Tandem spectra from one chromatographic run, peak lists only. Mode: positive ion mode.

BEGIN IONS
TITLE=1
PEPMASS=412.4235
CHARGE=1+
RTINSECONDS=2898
97.070 3
109.074 3
110.047 3
123.106 6
156.158 6
167.136 3
175.224 3
191.185 3
216.223 3
217.094 7
218.042 14
231.064 3
257.318 3
281.333 5
286.348 3
297.369 3
300.364 45
301.216 44
301.951 4
324.400 11
325.252 3
326.366 4
330.249 3
335.037 6
339.324 3
342.414 13
352.394 17
353.313 5
354.214 7
355.165 4
366.893 3
370.937 4
376.444 8
394.421 100
395.471 59
396.356 3
END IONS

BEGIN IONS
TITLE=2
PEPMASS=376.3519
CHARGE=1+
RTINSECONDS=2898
109.100 1
110.096 1
123.116 1
136.080 1
138.089 1
166.098 1
175.888 1
207.212 1
221.180 1
222.161 2
223.164 1
239.009 1
255.051 1
257.757 1
328.150 1
376.353 100
END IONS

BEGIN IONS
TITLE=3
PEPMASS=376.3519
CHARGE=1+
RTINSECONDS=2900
95.099 13
97.026 6
100.131 9
123.110 15
125.105 5
126.969 5
135.029 11
138.000 9
150.982 9
160.089 6
163.160 5
165.110 9
192.107 5
195.133 5
222.115 30
257.279 6
271.098 5
277.124 6
288.211 7
293.242 16
297.084 5
299.154 8
315.265 5
316.213 29
317.198 6
319.213 11
320.239 27
321.289 9
331.278 19
334.326 13
340.401 6
341.222 9
358.334 100
359.277 79
360.314 7
367.750 7
END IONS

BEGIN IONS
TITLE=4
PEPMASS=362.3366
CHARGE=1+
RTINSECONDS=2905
135.828 16
140.069 11
149.851 13
152.091 20
155.000 10
169.055 11
177.087 22
207.186 12
208.007 23
215.133 30
221.210 12
223.136 11
232.234 11
240.009 16
243.247 13
246.160 11
266.306 15
278.198 22
280.974 32
286.268 11
302.337 51
303.188 15
304.314 16
319.114 10
320.300 21
321.192 23
326.292 13
339.139 10
343.419 34
344.364 100
345.255 78
346.651 32
354.340 15
END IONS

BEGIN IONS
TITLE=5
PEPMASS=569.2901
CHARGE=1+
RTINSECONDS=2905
401.105 18
457.168 100
513.230 15
END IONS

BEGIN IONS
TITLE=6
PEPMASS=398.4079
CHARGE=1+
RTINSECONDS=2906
147.969 3
170.189 15
186.826 4
212.237 4
227.994 4
245.829 4
260.765 4
268.298 15
314.904 4
328.356 19
352.396 4
354.372 13
370.403 100
380.390 31
END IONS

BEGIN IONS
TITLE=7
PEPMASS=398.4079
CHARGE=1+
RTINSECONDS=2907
170.211 4
175.134 2
191.188 2
198.961 8
207.119 2
267.120 3
268.266 8
272.245 2
293.297 2
298.360 6
299.133 37
309.326 2
311.280 3
314.304 2
323.290 4
326.331 3
328.377 10
338.281 8
339.299 3
340.238 4
341.296 3
353.397 2
356.266 5
362.341 2
363.449 3
367.105 2
370.404 78
371.282 6
380.382 100
381.368 20
389.788 3
END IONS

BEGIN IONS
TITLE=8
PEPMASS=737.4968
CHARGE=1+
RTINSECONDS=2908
171.096 3
184.065 12
240.126 2
256.274 2
379.399 2
451.403 3
469.539 2
489.387 2
495.824 2
499.370 3
509.261 5
511.249 3
571.683 2
572.311 3
585.609 2
595.538 13
596.583 100
600.554 4
611.608 3
639.731 6
652.394 3
661.582 26
677.553 11
678.622 11
679.616 11
680.409 4
692.929 3
693.711 4
702.570 5
718.942 5
719.735 30
720.660 9
END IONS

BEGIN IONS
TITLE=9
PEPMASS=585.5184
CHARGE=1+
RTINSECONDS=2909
93.069 2
95.085 3
105.069 2
107.085 2
109.101 3
133.101 2
267.113 3
287.236 2
296.329 4
323.179 2
328.322 2
361.155 5
417.217 36
473.279 100
529.341 14
566.584 6
567.593 2
END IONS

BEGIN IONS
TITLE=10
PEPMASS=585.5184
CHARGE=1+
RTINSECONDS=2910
130.999 2
156.995 3
171.061 3
185.031 2
201.100 2
203.078 6
269.196 17
271.138 3
281.195 5
287.260 3
473.282 8
525.380 3
529.363 100
530.435 3
549.233 2
566.674 3
567.508 18
568.475 7
END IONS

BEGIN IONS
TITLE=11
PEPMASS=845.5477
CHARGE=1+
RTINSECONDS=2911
269.274 2
283.106 2
443.406 3
461.347 14
487.376 2
505.278 35
559.429 7
585.558 100
586.323 2
658.574 2
660.761 9
726.707 3
747.703 2
771.634 2
785.606 3
827.746 17
END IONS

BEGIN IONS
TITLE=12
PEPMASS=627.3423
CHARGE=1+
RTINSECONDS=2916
145.048 8
159.046 4
195.099 5
201.167 4
265.214 6
267.260 4
314.956 100
339.298 71
340.331 18
341.316 34
342.357 18
345.356 13
353.021 11
376.372 5
439.313 6
451.144 6
469.441 7
481.532 10
483.661 5
509.562 5
528.526 6
541.006 14
542.578 11
545.393 6
566.454 6
567.455 8
568.779 16
569.546 17
570.433 4
571.510 10
585.061 17
591.573 9
608.613 21
609.606 50
610.523 20
611.677 8
END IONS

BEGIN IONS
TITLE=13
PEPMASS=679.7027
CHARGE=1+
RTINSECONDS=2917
170.903 2
184.073 100
185.076 15
340.356 35
511.253 5
549.297 2
567.320 5
END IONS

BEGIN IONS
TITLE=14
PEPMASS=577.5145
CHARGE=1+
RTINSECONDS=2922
120.951 1
123.002 3
135.020 3
136.980 3
148.991 2
151.002 4
163.006 2
165.063 3
177.126 1
201.104 1
205.055 1
221.090 3
239.147 18
247.155 8
250.986 1
265.190 38
266.190 2
292.225 2
293.188 1
297.340 1
303.308 2
309.224 1
313.247 1
321.243 16
322.348 1
323.302 1
503.499 7
504.470 1
517.534 1
519.398 1
521.497 2
558.661 2
559.501 9
560.503 3
569.021 2
577.508 100
END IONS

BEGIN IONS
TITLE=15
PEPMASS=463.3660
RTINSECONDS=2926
83.097 11
85.074 27
86.116 12
99.088 38
100.137 22
141.021 55
142.036 42
143.111 13
149.020 9
155.064 35
156.157 28
157.134 12
164.998 18
193.006 8
211.094 18
239.218 6
289.027 28
290.142 58
291.144 40
295.221 8
303.176 10
304.171 49
305.156 53
308.179 19
309.213 23
322.260 13
323.282 20
333.310 8
351.266 52
391.458 8
397.453 12
403.315 11
405.407 9
417.422 7
445.434 100
446.355 27
END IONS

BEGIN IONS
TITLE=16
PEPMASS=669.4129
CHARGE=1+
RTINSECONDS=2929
179.133 11
253.320 6
311.375 16
345.353 9
355.287 8
369.262 9
463.512 10
467.363 8
469.375 9
475.574 19
480.461 6
489.535 7
497.442 9
501.250 6
507.507 9
512.543 8
525.547 7
551.537 8
553.532 6
558.667 7
559.592 7
570.068 13
570.669 11
595.693 6
607.463 7
609.626 15
610.824 28
611.516 100
632.663 8
633.582 26
634.683 11
637.455 6
639.381 14
650.734 18
651.694 90
652.768 25
END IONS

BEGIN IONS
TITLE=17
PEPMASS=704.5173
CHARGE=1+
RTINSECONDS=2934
183.974 100
184.820 2
686.642 4
END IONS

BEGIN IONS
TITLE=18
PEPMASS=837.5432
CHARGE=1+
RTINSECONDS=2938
439.232 2
451.303 3
481.397 7
499.278 11
532.763 2
577.661 19
610.383 4
619.417 6
643.345 3
651.766 9
652.622 90
674.583 2
683.617 4
687.693 2
693.673 3
696.662 15
702.926 3
705.728 3
711.078 2
739.672 2
741.429 6
752.676 100
753.596 3
763.020 3
763.649 9
776.659 3
777.732 4
779.540 2
796.137 4
801.632 2
802.531 6
819.624 47
820.671 9
END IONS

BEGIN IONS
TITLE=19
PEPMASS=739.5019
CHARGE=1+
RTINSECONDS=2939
154.864 16
173.066 7
175.199 6
177.192 6
184.115 9
191.125 9
205.181 5
210.957 25
215.228 5
219.100 6
247.247 22
265.207 66
285.269 21
303.311 61
321.332 26
323.207 7
339.290 7
401.250 41
419.185 37
452.389 5
457.277 23
475.258 36
483.428 4
501.260 5
529.614 11
603.540 100
611.524 6
612.492 10
641.445 8
679.481 91
680.549 19
681.548 17
683.669 7
710.708 14
721.453 26
722.502 6
END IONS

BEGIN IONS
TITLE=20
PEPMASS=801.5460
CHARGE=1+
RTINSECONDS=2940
203.143 5
219.081 100
560.245 3
602.687 2
728.514 6
743.497 8
782.860 3
783.953 11
784.657 13
END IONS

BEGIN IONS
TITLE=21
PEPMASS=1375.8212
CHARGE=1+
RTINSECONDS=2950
456.148 8
529.385 6
587.941 14
660.287 10
727.648 7
781.448 16
795.477 6
819.718 8
864.690 13
881.723 30
889.890 13
892.310 16
899.505 6
905.739 6
932.532 24
970.033 6
1007.470 11
1046.749 14
1063.591 23
1072.811 12
1077.969 27
1085.403 7
1086.680 8
1172.835 15
1180.876 6
1202.058 10
1229.782 11
1275.813 13
1300.016 14
1305.737 26
1326.981 7
1333.314 17
1338.128 48
1340.350 14
1341.133 17
1357.681 100
END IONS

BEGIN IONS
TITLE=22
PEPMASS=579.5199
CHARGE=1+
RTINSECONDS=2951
123.056 8
135.132 12
136.113 7
137.157 10
149.070 6
151.031 8
163.129 5
165.175 6
221.203 6
222.250 7
239.238 49
240.233 40
241.168 7
247.278 13
248.286 16
265.255 90
266.273 100
267.217 21
268.305 7
281.289 14
294.293 11
299.361 8
321.327 16
322.315 28
323.367 39
324.397 15
419.350 13
475.382 15
504.582 16
505.677 9
521.440 7
522.666 7
523.402 7
560.725 10
561.599 40
562.580 12
END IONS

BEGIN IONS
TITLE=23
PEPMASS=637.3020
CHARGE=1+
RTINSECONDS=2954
370.996 100
579.579 12
581.251 40
619.581 3
END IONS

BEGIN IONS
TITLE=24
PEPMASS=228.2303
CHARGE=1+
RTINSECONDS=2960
74.068 2
88.092 19
100.048 5
102.055 21
109.084 2
113.130 6
114.094 2
115.060 4
123.079 7
126.026 4
128.039 59
140.035 5
142.137 7
146.968 3
150.131 2
154.096 6
154.955 7
158.141 9
164.085 3
167.131 9
168.123 41
169.183 19
170.171 7
174.142 18
175.182 8
182.126 12
183.117 7
184.058 4
185.111 5
186.147 30
186.815 11
193.159 26
200.210 6
200.974 2
210.185 100
211.168 39
END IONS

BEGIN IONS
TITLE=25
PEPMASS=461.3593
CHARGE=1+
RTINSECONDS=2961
83.043 5
85.017 35
99.034 43
113.011 10
141.026 80
148.931 13
155.057 76
166.915 3
287.689 3
289.055 100
303.086 95
307.127 41
321.170 33
443.398 5
END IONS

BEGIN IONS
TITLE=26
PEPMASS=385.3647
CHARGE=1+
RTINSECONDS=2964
231.188 3
255.186 3
259.213 2
295.307 2
297.214 3
311.152 5
313.307 21
325.222 4
366.305 2
367.359 100
368.358 4
END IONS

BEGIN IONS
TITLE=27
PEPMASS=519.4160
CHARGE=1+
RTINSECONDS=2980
151.085 3
178.049 3
179.052 3
195.135 4
223.193 4
225.223 3
253.205 3
265.312 2
281.195 2
343.409 2
355.402 3
385.348 3
387.459 2
393.294 8
399.341 2
401.416 3
423.477 3
429.397 3
431.473 6
442.451 3
443.476 4
445.369 5
447.387 3
459.457 19
461.535 23
462.850 3
463.491 6
473.435 4
477.402 3
483.585 7
484.516 3
487.386 4
489.530 4
501.519 100
502.527 19
503.448 4
END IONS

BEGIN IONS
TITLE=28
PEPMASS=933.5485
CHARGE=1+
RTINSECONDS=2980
203.052 3
265.008 5
283.018 100
286.989 2
443.252 3
651.533 17
673.514 21
691.525 3
END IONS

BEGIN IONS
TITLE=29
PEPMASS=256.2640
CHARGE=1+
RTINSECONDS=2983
71.044 3
81.033 4
102.117 22
109.021 4
111.061 6
114.008 3
115.958 8
123.062 4
124.123 3
128.027 9
129.172 3
130.127 8
139.096 12
144.028 4
150.185 5
163.042 4
169.204 5
171.198 4
183.134 8
185.021 5
195.166 6
196.084 26
197.155 9
198.203 4
199.208 7
203.199 4
210.127 10
212.040 4
214.202 15
215.089 5
220.248 22
221.251 37
228.213 3
238.130 100
239.158 97
240.180 5
END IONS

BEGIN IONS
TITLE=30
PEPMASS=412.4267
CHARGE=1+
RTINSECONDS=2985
217.052 6
218.041 5
300.337 5
301.149 10
352.345 4
394.439 100
395.321 11
END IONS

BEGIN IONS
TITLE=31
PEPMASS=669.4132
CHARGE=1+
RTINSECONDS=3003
250.188 5
254.116 2
267.215 3
295.196 5
325.194 3
337.343 2
341.412 2
363.417 2
407.298 3
423.350 4
469.399 2
488.561 3
489.651 6
491.666 3
506.724 2
511.531 2
525.489 3
550.636 3
567.333 2
581.450 2
584.605 3
593.159 4
593.773 3
594.713 2
605.607 3
609.599 3
611.417 100
623.888 4
625.660 2
650.786 4
651.686 25
652.647 7
END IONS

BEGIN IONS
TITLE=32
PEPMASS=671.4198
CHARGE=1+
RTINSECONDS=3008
100.113 6
107.126 6
116.993 6
143.187 7
215.792 5
215.798 5
399.875 5
444.184 7
460.409 8
489.732 7
493.228 9
499.241 12
500.240 51
501.243 49
557.320 7
583.514 12
614.532 100
615.542 15
645.670 7
657.939 8
END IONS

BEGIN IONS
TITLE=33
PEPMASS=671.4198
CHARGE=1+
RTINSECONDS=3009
197.149 4
264.754 5
341.329 9
369.315 5
381.141 4
411.230 5
455.352 5
460.541 5
461.487 4
503.450 6
511.553 4
523.672 4
532.573 4
541.402 7
555.216 4
559.628 7
583.588 14
595.527 7
597.655 4
607.732 4
609.362 5
611.686 25
612.437 74
613.545 41
614.615 100
615.625 41
625.699 7
627.019 5
627.738 7
635.692 11
636.639 6
652.780 21
653.634 71
654.561 20
655.591 4
659.453 4
END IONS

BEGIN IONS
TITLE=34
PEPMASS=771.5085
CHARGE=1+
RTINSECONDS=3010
176.983 2
194.968 100
433.517 4
434.510 2
441.379 3
515.348 4
577.617 70
578.527 2
599.583 81
612.496 6
617.706 8
713.747 4
753.117 6
753.766 11
END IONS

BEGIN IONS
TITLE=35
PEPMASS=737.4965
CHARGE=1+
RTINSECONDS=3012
113.005 4
126.102 7
127.904 5
139.909 4
184.073 100
185.077 12
299.140 6
327.174 11
328.995 4
345.190 5
461.093 4
472.033 5
549.314 17
551.344 7
585.946 4
605.374 37
639.439 64
661.433 23
698.075 6
728.564 5
END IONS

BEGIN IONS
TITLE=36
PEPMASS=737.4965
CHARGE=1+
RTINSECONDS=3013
183.981 16
552.574 2
639.476 37
677.613 2
679.503 100
680.694 2
718.825 4
719.728 11
END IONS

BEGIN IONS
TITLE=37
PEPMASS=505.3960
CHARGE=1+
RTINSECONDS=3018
173.071 3
241.257 3
249.208 2
252.302 2
267.252 2
279.147 4
280.237 3
291.155 2
305.179 4
321.357 3
323.257 3
351.300 3
375.354 4
377.430 3
403.338 3
407.404 3
411.248 2
417.499 3
431.403 6
433.522 10
434.452 2
441.435 3
443.496 2
445.401 12
446.255 5
447.475 13
449.414 10
460.656 4
461.439 6
463.300 5
469.443 9
477.520 5
486.473 4
487.445 100
488.387 39
497.042 10
END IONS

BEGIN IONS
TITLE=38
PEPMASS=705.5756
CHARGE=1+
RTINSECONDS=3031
125.000 3
184.073 100
185.076 27
186.077 11
END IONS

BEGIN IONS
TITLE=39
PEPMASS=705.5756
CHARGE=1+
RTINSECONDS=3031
184.035 100
185.014 26
186.008 9
686.658 4
687.649 11
END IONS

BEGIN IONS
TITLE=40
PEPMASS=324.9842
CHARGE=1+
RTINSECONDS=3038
97.080 3
109.113 5
120.971 3
139.138 3
141.114 5
154.023 5
158.970 3
165.162 6
167.116 5
179.206 4
181.146 5
193.144 5
195.182 5
197.148 3
207.259 4
213.223 3
223.137 4
249.248 4
253.307 8
263.235 4
265.218 25
266.225 10
267.148 9
268.300 5
269.275 4
271.220 40
279.304 3
281.119 5
283.261 15
288.254 4
289.302 17
293.180 7
296.371 4
306.244 19
307.249 100
308.315 12
END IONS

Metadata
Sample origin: Homo sapiens
Mass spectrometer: LTQ Orbitrap Velos
Study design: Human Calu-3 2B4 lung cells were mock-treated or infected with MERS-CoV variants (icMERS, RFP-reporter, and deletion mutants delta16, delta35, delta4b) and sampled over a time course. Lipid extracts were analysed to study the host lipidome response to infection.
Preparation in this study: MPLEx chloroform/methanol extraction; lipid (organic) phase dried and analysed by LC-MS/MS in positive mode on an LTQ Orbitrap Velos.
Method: lipidomics, positive mode
Treatment: icMERS-CoV infection
Material: Calu-3 2B4 cells
Time: 18 hours
Dataset: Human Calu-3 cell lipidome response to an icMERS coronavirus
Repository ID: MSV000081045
